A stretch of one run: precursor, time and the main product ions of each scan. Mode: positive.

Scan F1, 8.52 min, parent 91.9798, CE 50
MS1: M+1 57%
60.6274/1.00
63.8720/1.00

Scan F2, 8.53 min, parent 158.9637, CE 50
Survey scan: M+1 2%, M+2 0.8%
90.9765/1.00

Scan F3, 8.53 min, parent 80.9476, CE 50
80.9478/1.00
76.7912/0.02

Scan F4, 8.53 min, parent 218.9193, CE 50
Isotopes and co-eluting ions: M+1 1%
82.9448/1.00
90.9766/0.20

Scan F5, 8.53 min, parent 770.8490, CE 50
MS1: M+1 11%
226.9512/1.00
90.9765/0.99
158.9641/0.43
362.9258/0.08

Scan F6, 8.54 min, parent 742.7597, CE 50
80.9478/1.00
216.9232/0.53
82.9448/0.26
90.5115/0.24
78.6537/0.23
83.1498/0.18

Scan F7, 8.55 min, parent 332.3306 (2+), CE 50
91.0541/1.00
332.3308/0.85
240.2689/0.29

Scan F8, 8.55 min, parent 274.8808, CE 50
80.9481/1.00
231.8170/0.25
98.7668/0.25
109.2707/0.25
53.8708/0.24
99.8721/0.24
50.4522/0.23

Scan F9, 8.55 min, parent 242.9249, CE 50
228.4315/1.00
145.9889/0.78
177.7658/0.71
77.4844/0.67
224.8475/0.65

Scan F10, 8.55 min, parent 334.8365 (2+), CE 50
549.8235/1.00
356.9948/0.93
155.0299/0.90
142.2821/0.81
192.9028/0.77

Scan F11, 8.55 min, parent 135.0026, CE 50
46.5827/1.00
49.3396/0.97
92.9132/0.92
44.5020/0.90
105.9222/0.87

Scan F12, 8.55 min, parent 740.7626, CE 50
80.9478/1.00
216.9233/0.59
90.9766/0.54
641.2873/0.42
628.9301/0.41
206.2605/0.41
424.1362/0.39
187.1677/0.39
218.0923/0.38

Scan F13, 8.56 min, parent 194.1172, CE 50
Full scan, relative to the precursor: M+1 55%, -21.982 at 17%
135.0434/1.00
194.1173/0.65
107.0488/0.29
101.7905/0.22
49.6771/0.20
87.6926/0.18

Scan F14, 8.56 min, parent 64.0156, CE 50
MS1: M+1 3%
64.0157/1.00
40.6127/0.08
58.0677/0.08

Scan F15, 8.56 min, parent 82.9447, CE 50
42.0338/1.00
82.9448/0.38

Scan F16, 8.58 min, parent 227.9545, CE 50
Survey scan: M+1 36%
90.9764/1.00
91.9800/0.47
89.1132/0.08

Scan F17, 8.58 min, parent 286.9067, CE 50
82.9450/1.00
228.4310/0.40
53.0936/0.38
128.1532/0.38

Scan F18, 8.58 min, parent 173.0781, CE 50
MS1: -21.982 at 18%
173.0801/1.00
148.5170/0.58
107.3308/0.53
49.0180/0.50
66.6922/0.46
97.5380/0.44

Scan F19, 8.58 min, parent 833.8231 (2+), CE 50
226.9511/1.00
228.4266/0.71
158.9642/0.68
264.2467/0.50
168.6616/0.47

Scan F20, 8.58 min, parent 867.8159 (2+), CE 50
226.9525/1.00
1012.8979/0.71
880.8212/0.57
235.4758/0.56
158.9635/0.52
179.9638/0.50
438.1953/0.49
443.2474/0.47
312.7980/0.46
339.1410/0.46

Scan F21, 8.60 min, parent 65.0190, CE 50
49.1180/1.00
43.5598/0.92
62.0659/0.88
56.1206/0.84
45.3256/0.83
41.1396/0.80
52.3117/0.80
51.1723/0.79
57.4256/0.78
48.1471/0.77
47.8803/0.75
58.3447/0.74
53.4699/0.74
51.8095/0.74

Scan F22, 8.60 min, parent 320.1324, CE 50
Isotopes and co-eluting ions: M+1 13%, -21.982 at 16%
320.1330/1.00
143.0910/0.43
95.0089/0.36
271.2176/0.35
99.9230/0.34
255.9014/0.32

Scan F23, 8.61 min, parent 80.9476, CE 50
80.9477/1.00
58.1871/0.12

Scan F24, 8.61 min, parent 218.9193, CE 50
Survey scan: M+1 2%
82.9448/1.00
90.9767/0.18
67.1665/0.06
54.8881/0.05

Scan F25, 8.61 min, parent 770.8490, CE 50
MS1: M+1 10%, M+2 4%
226.9512/1.00
90.9764/0.96
158.9643/0.33
362.9273/0.06
552.4651/0.06
362.8157/0.05
298.3062/0.05
240.0872/0.05

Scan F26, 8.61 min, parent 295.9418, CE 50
80.9022/1.00
177.5845/0.96

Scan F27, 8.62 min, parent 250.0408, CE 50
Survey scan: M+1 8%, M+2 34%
235.0184/1.00
250.0416/0.85
136.0874/0.59
135.0795/0.34
209.1930/0.27

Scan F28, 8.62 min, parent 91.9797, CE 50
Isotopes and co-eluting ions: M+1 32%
40.2448/1.00
44.0093/0.95
76.1832/0.93

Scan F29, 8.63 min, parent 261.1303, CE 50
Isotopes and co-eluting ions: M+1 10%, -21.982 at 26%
261.1304/1.00
84.0445/0.18
86.0960/0.15
253.8013/0.13

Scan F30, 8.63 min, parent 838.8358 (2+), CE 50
226.9515/1.00
158.9641/0.55
362.9249/0.28
809.5137/0.11
947.6849/0.11
736.4627/0.09

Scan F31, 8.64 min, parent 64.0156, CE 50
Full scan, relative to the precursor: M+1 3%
64.0157/1.00
63.1139/0.26

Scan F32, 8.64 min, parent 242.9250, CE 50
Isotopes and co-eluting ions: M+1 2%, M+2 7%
76.7680/1.00
67.2760/0.98
156.4142/0.97
147.8584/0.93
50.6771/0.91
77.4210/0.88
177.3632/0.88
165.2569/0.86
184.9413/0.85

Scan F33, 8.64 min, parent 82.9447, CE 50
42.0338/1.00
82.9450/0.06

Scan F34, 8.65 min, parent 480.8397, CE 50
80.9477/1.00
188.2112/0.88
82.9448/0.85
465.7685/0.80
75.0460/0.73
464.2790/0.72

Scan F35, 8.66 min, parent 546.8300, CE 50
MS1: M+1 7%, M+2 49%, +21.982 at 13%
80.9482/1.00
90.9763/0.32
93.7700/0.32
163.6771/0.31
135.4072/0.29
64.9420/0.29
85.5676/0.26
107.5022/0.26
162.7203/0.26

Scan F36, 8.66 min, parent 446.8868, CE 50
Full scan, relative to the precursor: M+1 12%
184.8894/1.00
411.5760/0.78
214.6841/0.73
197.4373/0.69
170.9372/0.64

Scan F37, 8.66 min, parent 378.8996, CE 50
184.8890/1.00
137.4144/0.35
142.3378/0.35
135.2532/0.35
86.4067/0.31

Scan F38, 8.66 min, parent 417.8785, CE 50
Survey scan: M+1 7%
90.9769/1.00
50.2835/0.64
52.5116/0.63
137.2188/0.62
103.2816/0.62
94.3384/0.60
54.7468/0.59
199.1747/0.58
156.2576/0.56
50.6852/0.55

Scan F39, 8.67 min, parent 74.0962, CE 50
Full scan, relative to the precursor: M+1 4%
74.0964/1.00
46.0651/0.11

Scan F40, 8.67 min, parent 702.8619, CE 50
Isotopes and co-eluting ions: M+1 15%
226.9510/1.00
90.9765/0.89
634.7024/0.49
237.0581/0.40

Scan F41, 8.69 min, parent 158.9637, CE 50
90.9768/1.00
135.7998/0.29
90.2692/0.28
72.0810/0.27
56.3818/0.25

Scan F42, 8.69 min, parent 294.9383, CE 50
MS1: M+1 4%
90.9768/1.00
132.0913/0.35
143.1579/0.27
61.1796/0.25
69.1413/0.24

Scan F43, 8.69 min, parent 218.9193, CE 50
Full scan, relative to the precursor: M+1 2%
82.9447/1.00
88.9398/0.22
125.3564/0.22
92.4920/0.21
128.4435/0.21
49.8127/0.21

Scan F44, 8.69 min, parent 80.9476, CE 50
80.9481/1.00
43.0301/0.42
79.2856/0.37

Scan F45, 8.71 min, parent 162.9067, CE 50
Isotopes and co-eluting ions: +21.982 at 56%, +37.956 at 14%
158.5529/1.00
69.2797/0.91
76.8617/0.88
76.7376/0.88
72.2245/0.80

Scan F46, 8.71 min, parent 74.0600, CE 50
46.0650/1.00
74.0601/0.07

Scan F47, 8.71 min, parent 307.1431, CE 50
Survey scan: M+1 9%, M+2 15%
90.9768/1.00
261.1397/0.84
187.0513/0.52
160.8173/0.50
116.1210/0.49

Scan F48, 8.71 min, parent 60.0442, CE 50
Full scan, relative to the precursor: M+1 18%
60.0443/1.00
43.0177/0.34
42.0336/0.03

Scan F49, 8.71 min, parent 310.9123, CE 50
50.5876/1.00
52.0685/0.95
105.8344/0.93
56.9770/0.90
55.1850/0.87
114.3820/0.86
55.6974/0.86
114.1738/0.82

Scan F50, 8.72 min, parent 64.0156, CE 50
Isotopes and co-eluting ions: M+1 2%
64.0159/1.00
46.3027/0.63
56.3427/0.54

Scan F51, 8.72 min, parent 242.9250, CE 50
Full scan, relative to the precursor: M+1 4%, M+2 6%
184.8901/1.00
177.6708/0.79
58.1442/0.71
58.8085/0.71
114.6538/0.71
74.5150/0.70
59.2457/0.69
186.2894/0.68

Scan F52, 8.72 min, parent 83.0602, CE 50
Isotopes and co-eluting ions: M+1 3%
42.0338/1.00
83.0601/0.25

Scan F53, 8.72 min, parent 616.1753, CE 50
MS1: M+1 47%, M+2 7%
616.1744/1.00
498.1509/0.93
557.1624/0.69
497.1439/0.57
319.9887/0.15
468.0831/0.14
130.9354/0.14

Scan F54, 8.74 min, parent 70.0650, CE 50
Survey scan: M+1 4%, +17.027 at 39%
70.0650/1.00

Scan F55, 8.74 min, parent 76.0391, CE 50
58.6542/1.00
40.2857/0.99

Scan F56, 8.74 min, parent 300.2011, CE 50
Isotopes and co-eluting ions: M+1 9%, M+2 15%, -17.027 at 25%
50.9499/1.00
296.1005/0.87

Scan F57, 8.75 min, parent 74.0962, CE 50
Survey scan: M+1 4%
74.0963/1.00
46.0650/0.11

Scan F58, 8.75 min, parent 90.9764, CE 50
69.2688/1.00
45.7780/0.90
65.0957/0.87
44.4108/0.86

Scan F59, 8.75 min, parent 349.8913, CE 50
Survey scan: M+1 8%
153.2988/1.00
247.4270/0.94
55.1451/0.86
51.0445/0.85
87.2067/0.84
123.0949/0.83
130.3727/0.74

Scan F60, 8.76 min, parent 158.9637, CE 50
90.9763/1.00
114.4932/0.48
50.1776/0.48
141.4080/0.45
53.1500/0.41
157.2373/0.41

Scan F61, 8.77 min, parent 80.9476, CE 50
80.9478/1.00
48.5918/0.48

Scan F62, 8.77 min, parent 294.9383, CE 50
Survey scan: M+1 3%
90.9764/1.00
62.8352/0.98
279.8928/0.89
190.5714/0.87
81.2152/0.83
83.3721/0.79
117.8188/0.78
70.3006/0.76
60.5584/0.75
177.7380/0.75

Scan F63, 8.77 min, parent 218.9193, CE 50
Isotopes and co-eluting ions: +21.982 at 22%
82.9449/1.00
165.3170/0.44
107.5757/0.44
73.1167/0.38
88.4188/0.35

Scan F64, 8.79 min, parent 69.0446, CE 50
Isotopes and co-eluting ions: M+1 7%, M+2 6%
69.0447/1.00
49.2771/0.12
46.0961/0.11
53.9533/0.10

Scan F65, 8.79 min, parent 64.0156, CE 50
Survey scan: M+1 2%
49.6872/1.00
53.8284/0.98

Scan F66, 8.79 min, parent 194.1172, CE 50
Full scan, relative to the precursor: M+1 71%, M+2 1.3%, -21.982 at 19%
135.0437/1.00
194.1173/0.54
58.0652/0.28
107.0496/0.18
62.9375/0.09

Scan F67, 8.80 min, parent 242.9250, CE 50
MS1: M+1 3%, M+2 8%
198.7197/1.00
186.7635/0.98
99.1378/0.91
53.4985/0.85
99.8396/0.84

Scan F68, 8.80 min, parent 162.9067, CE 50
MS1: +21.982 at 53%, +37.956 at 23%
131.1424/1.00
42.6461/0.93
72.2930/0.92
60.8374/0.90
48.8606/0.86
44.8528/0.83

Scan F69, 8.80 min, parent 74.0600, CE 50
46.0650/1.00
74.0601/0.07

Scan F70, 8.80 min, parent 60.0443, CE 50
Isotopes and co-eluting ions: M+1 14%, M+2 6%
60.0443/1.00
43.0178/0.41
42.0337/0.03

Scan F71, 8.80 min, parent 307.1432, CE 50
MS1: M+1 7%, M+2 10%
261.1394/1.00
57.2206/0.96
273.5786/0.91
90.9768/0.90
193.1656/0.85
62.3042/0.84
66.3745/0.78
105.3684/0.76

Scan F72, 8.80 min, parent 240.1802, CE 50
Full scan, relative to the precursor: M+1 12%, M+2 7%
50.3682/1.00
90.8500/0.89
202.6395/0.88
153.0790/0.86

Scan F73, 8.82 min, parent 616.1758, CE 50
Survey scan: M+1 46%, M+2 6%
616.1747/1.00
498.1496/0.70
557.1589/0.57
497.1426/0.31
483.1229/0.16
144.8319/0.13
510.9717/0.12
81.9713/0.12
553.7448/0.11

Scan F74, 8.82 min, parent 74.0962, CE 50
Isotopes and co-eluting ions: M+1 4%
74.0963/1.00
46.0650/0.11

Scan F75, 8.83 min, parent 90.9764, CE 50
77.7322/1.00
79.7486/0.93

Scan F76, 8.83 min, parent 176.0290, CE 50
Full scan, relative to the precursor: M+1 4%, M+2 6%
176.0299/1.00
99.2794/0.43
56.0953/0.39

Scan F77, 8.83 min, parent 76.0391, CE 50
53.8090/1.00
74.1928/0.92
51.0716/0.89
51.3223/0.88

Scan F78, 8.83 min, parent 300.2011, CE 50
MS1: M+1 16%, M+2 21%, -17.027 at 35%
211.2870/1.00
115.0704/0.89
206.4737/0.87
73.5828/0.81
83.4171/0.80

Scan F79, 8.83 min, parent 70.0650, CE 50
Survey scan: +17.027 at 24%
70.0651/1.00
47.8232/0.13

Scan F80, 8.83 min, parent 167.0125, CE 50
84.9598/1.00
58.3629/0.73
81.5989/0.67
49.4058/0.56
54.1202/0.56
149.5890/0.51

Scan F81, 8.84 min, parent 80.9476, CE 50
66.8467/1.00
62.5039/0.98
46.8794/0.86
52.7721/0.81
51.3477/0.80
75.2658/0.75
68.7735/0.73

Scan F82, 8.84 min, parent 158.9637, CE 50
131.1181/1.00
44.0495/0.76
109.9923/0.63
131.0501/0.61
58.0692/0.54

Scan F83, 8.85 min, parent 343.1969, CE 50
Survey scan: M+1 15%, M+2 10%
70.0654/1.00
228.4269/0.45
169.1983/0.43
165.5659/0.41

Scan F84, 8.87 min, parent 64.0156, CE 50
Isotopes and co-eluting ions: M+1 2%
42.1610/1.00
46.4637/0.83

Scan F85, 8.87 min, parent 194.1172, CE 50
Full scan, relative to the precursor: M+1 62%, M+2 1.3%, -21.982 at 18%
135.0440/1.00
194.1171/0.49
58.0652/0.33
107.0492/0.26
138.9522/0.09

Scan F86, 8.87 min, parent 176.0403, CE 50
134.0188/1.00
40.9847/0.42
94.5901/0.39
171.3811/0.38
40.3660/0.35
63.3930/0.33

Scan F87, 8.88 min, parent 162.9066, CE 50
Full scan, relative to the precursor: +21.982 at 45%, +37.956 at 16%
149.9343/1.00
91.2316/0.96
130.9217/0.95
107.6793/0.94
108.5860/0.91
76.4587/0.90
40.4165/0.87

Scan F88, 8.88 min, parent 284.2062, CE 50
208.1300/1.00
50.5485/0.97
72.5070/0.96
78.9764/0.90
156.4221/0.86
155.1868/0.82

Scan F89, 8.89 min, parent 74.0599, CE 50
46.0651/1.00
74.0603/0.08

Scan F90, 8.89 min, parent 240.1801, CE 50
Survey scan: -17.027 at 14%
61.7697/1.00
191.5555/1.00
189.5259/0.87
94.5635/0.82
111.4036/0.81
89.2820/0.81
189.5540/0.78
167.9562/0.76

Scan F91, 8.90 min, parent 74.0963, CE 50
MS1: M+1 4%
74.0963/1.00
46.0650/0.10

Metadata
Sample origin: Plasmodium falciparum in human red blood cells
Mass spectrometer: Thermo Orbitrap Exploris 240
This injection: material: red blood cells; strain: PfD7-GFP; time: 8 h; health: infected; treatment: vehicle (DMSO); chromatography: HILIC; Atlantis Premier BEH Z-HILIC (100 x 2.1mm, 1.7um)
Title: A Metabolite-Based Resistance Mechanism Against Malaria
